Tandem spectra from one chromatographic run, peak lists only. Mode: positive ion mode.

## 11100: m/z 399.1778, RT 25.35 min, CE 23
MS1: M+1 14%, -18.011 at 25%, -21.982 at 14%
53.927 = 2%
126.855 = 2%
160.822 = 2%
202.077 = 11%
203.082 = 2%
399.178 = 100%

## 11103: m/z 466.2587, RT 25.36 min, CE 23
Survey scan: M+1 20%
78.899 = 16%
170.890 = 17%
178.219 = 17%
195.886 = 17%
202.078 = 100%
228.960 = 46%
228.975 = 24%
255.045 = 17%

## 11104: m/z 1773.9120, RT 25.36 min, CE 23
176.347 = 17%
180.767 = 20%
202.078 = 100%
209.679 = 17%
278.993 = 15%
279.466 = 17%
605.026 = 16%
958.633 = 22%

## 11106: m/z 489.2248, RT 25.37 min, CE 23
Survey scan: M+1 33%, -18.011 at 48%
63.885 = 5%
141.027 = 5%
150.940 = 5%
228.963 = 14%
243.223 = 5%
247.160 = 5%
271.239 = 5%
399.813 = 5%
452.513 = 5%
489.225 = 100%

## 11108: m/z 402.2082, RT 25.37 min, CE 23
102.996 = 67%
137.106 = 76%
144.817 = 75%
163.818 = 79%
179.043 = 76%
191.122 = 78%
202.803 = 71%
205.204 = 73%
213.859 = 80%
228.972 = 100%
364.203 = 76%

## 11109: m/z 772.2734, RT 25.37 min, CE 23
104.051 = 50%
170.218 = 53%
180.026 = 49%
228.969 = 100%
369.118 = 53%
494.707 = 49%
726.796 = 61%

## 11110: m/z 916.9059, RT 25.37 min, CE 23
173.059 = 83%
287.353 = 95%
306.702 = 92%
382.787 = 100%
427.017 = 93%
428.741 = 87%
671.329 = 95%

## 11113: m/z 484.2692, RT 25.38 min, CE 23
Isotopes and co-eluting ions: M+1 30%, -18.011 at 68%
86.958 = 75%
139.847 = 100%
208.955 = 76%
214.844 = 70%
328.656 = 88%
330.874 = 69%
342.205 = 73%
371.424 = 81%
440.108 = 75%
447.383 = 73%

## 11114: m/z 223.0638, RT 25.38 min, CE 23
51.953 = 21%
63.066 = 21%
93.889 = 23%
97.094 = 24%
123.836 = 24%
223.064 = 100%

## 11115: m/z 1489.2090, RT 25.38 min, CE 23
479.359 = 100%
897.816 = 89%
903.213 = 85%

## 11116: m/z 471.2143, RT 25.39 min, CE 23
62.037 = 16%
64.942 = 17%
74.100 = 17%
118.893 = 14%
134.180 = 17%
212.785 = 18%
295.335 = 17%
367.242 = 17%
378.930 = 17%
401.996 = 19%
420.895 = 16%
471.214 = 100%

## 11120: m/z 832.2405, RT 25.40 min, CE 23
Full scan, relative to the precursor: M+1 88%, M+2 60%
87.982 = 21%
107.967 = 23%
176.808 = 22%
221.084 = 29%
239.096 = 31%
281.051 = 27%
299.063 = 51%
314.966 = 19%
355.069 = 100%
356.071 = 87%
522.800 = 21%

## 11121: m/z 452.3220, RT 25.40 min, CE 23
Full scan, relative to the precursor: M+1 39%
66.010 = 89%
84.991 = 80%
144.167 = 98%
202.007 = 95%
314.246 = 100%
396.677 = 84%
428.512 = 89%

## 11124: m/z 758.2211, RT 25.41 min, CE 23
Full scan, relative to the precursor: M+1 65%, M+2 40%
80.948 = 6%
81.004 = 5%
81.116 = 5%
133.952 = 5%
149.045 = 8%
191.078 = 6%
208.799 = 5%
221.085 = 19%
225.043 = 10%
239.095 = 26%
281.050 = 38%
295.102 = 10%
299.062 = 100%
334.333 = 5%
341.017 = 7%
355.070 = 43%
359.029 = 36%
374.942 = 6%
415.036 = 44%
429.089 = 49%
475.008 = 6%
503.106 = 50%
508.889 = 5%
585.418 = 6%
758.222 = 13%

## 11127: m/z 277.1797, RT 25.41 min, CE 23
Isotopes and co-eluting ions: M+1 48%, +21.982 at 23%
88.862 = 8%
228.969 = 12%
235.169 = 8%
277.180 = 100%

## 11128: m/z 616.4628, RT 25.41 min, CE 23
71.486 = 83%
113.306 = 89%
123.888 = 79%
178.683 = 100%
317.244 = 79%
322.409 = 89%

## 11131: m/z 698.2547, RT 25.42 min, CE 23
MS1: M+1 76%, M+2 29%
76.069 = 56%
202.089 = 100%
327.402 = 69%
413.995 = 65%

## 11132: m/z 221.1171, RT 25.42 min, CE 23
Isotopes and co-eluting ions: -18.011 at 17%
90.977 = 17%
106.928 = 4%
202.090 = 8%
204.180 = 4%
221.117 = 100%

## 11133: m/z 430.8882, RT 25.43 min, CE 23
76.106 = 44%
163.872 = 51%
285.744 = 42%
301.045 = 49%
360.029 = 67%
361.027 = 100%

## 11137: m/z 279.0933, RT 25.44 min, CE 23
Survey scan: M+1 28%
72.885 = 5%
138.843 = 5%
215.071 = 5%
279.093 = 100%

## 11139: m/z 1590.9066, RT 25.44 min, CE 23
172.418 = 56%
202.089 = 100%
225.997 = 59%
228.963 = 76%
229.932 = 54%
236.070 = 57%
284.391 = 60%
385.645 = 63%
574.609 = 67%
791.395 = 66%
805.469 = 69%
1067.714 = 62%
1099.984 = 87%
1255.018 = 62%

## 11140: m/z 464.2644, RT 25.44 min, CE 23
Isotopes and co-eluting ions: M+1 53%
60.015 = 93%
88.978 = 87%
89.078 = 83%
92.114 = 74%
220.910 = 75%
237.010 = 100%
272.885 = 86%
286.338 = 81%
326.799 = 87%

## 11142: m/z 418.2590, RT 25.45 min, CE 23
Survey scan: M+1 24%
64.058 = 78%
108.906 = 84%
216.096 = 82%
228.971 = 100%

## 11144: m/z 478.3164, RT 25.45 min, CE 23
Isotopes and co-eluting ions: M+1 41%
55.957 = 85%
159.159 = 94%
169.116 = 77%
366.014 = 100%

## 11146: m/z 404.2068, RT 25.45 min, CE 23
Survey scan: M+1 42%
78.039 = 82%
121.910 = 86%
138.962 = 91%
169.799 = 87%
173.091 = 100%
196.789 = 94%

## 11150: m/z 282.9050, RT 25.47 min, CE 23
55.463 = 80%
60.452 = 80%
71.538 = 92%
103.890 = 100%
141.301 = 87%
184.657 = 98%
185.731 = 81%
214.538 = 95%

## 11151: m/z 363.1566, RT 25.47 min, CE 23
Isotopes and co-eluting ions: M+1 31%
53.046 = 18%
79.986 = 18%
202.089 = 25%
233.054 = 23%
363.156 = 100%

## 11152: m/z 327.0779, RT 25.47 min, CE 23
109.013 = 33%
116.091 = 30%
215.050 = 31%
327.077 = 100%

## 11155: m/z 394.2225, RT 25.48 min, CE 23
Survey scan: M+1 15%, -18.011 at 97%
72.043 = 100%
101.900 = 75%
103.866 = 65%
112.057 = 67%
125.985 = 64%
144.057 = 68%

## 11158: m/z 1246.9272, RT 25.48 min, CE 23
415.248 = 83%
450.277 = 97%
495.220 = 80%
797.595 = 93%
901.200 = 100%

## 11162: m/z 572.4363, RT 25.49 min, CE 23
75.467 = 96%
76.012 = 92%
123.633 = 92%
151.317 = 88%
166.692 = 93%
183.035 = 96%
184.247 = 97%
298.317 = 100%
313.571 = 88%
324.592 = 97%

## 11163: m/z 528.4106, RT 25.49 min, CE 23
69.409 = 90%
72.862 = 89%
73.504 = 90%
119.489 = 83%
154.081 = 86%
179.030 = 86%
376.514 = 100%
429.688 = 94%

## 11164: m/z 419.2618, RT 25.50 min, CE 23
74.036 = 78%
152.073 = 81%
177.126 = 82%
199.057 = 84%
234.258 = 78%
267.277 = 90%
361.149 = 100%
407.247 = 88%

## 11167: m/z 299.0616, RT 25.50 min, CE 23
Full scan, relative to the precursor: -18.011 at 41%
51.959 = 90%
67.988 = 81%
95.047 = 79%
141.943 = 79%
225.127 = 100%
233.996 = 81%
288.731 = 80%

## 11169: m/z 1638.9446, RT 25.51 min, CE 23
164.958 = 36%
166.235 = 35%
202.089 = 60%
213.446 = 39%
228.960 = 100%
233.473 = 38%
312.583 = 35%
379.577 = 42%
1567.108 = 42%
1620.534 = 40%

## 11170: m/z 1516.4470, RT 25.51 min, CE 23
170.129 = 85%
225.453 = 95%
323.188 = 85%
332.145 = 96%
554.620 = 97%
1102.380 = 100%

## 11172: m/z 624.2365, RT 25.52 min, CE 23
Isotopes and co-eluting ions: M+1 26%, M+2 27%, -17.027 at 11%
88.978 = 98%
188.878 = 85%
228.968 = 100%
267.178 = 85%

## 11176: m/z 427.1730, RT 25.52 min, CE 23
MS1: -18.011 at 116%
196.242 = 20%
253.812 = 22%
282.304 = 20%
400.845 = 22%
427.172 = 100%

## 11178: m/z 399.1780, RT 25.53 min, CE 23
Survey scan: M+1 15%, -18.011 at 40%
54.902 = 2%
60.031 = 2%
111.011 = 2%
226.223 = 2%
228.977 = 3%
399.178 = 100%

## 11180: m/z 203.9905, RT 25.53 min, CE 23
78.099 = 18%
83.985 = 19%
185.106 = 17%
199.050 = 18%
203.990 = 100%

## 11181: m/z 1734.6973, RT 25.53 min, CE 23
198.043 = 23%
224.452 = 20%
228.965 = 100%
358.178 = 22%
427.625 = 26%
444.232 = 24%
1280.543 = 24%
1294.505 = 30%

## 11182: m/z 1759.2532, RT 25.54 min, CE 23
269.999 = 95%
1261.692 = 100%

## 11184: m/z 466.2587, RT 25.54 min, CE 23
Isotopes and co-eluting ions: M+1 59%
72.533 = 73%
75.232 = 68%
77.732 = 66%
82.641 = 83%
228.968 = 100%

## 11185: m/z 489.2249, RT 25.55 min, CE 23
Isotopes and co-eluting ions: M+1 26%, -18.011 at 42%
52.073 = 5%
202.089 = 10%
228.967 = 6%
262.809 = 6%
345.417 = 6%
350.723 = 6%
361.312 = 5%
363.793 = 5%
377.998 = 5%
489.225 = 100%

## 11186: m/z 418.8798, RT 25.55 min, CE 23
61.983 = 85%
83.005 = 98%
105.932 = 74%
355.202 = 100%

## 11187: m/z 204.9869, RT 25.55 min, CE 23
85.031 = 10%
88.978 = 19%
204.987 = 100%

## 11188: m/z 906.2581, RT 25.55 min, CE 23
202.767 = 59%
355.069 = 100%
356.876 = 49%
359.268 = 54%
377.425 = 47%
398.754 = 55%
416.206 = 64%
429.090 = 83%
463.294 = 58%
533.667 = 49%
733.707 = 54%
881.702 = 55%

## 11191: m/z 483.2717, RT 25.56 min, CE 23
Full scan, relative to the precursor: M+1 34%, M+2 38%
117.887 = 80%
169.081 = 89%
351.162 = 84%
439.714 = 100%

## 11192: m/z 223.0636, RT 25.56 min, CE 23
51.663 = 19%
56.142 = 24%
73.808 = 18%
75.836 = 19%
86.152 = 21%
108.260 = 21%
157.873 = 19%
164.698 = 19%
223.063 = 100%

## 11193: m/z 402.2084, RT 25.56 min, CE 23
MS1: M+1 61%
145.909 = 20%
188.781 = 22%
189.865 = 21%
228.969 = 100%
240.755 = 18%
246.859 = 18%
314.703 = 19%
316.155 = 19%

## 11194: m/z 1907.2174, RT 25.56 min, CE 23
200.810 = 84%
277.898 = 91%
516.195 = 92%
916.610 = 86%
976.676 = 94%
1090.176 = 100%

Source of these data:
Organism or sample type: Homo sapiens
MS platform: Thermo Orbitrap Exploris 240
Preparation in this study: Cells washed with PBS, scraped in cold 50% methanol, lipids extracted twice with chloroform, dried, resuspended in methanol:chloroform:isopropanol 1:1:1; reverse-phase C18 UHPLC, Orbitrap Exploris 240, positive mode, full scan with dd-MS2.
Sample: time: 72 hours post infection; strain: HFF-hTERT fibroblasts; treatment: HCMV infection (TB40/E-GFP); material: cultured fibroblast cells; chromatography: Reversed phase; Phenomenex Kinetex C18 (100 x 2.1mm,2.6um)
Project: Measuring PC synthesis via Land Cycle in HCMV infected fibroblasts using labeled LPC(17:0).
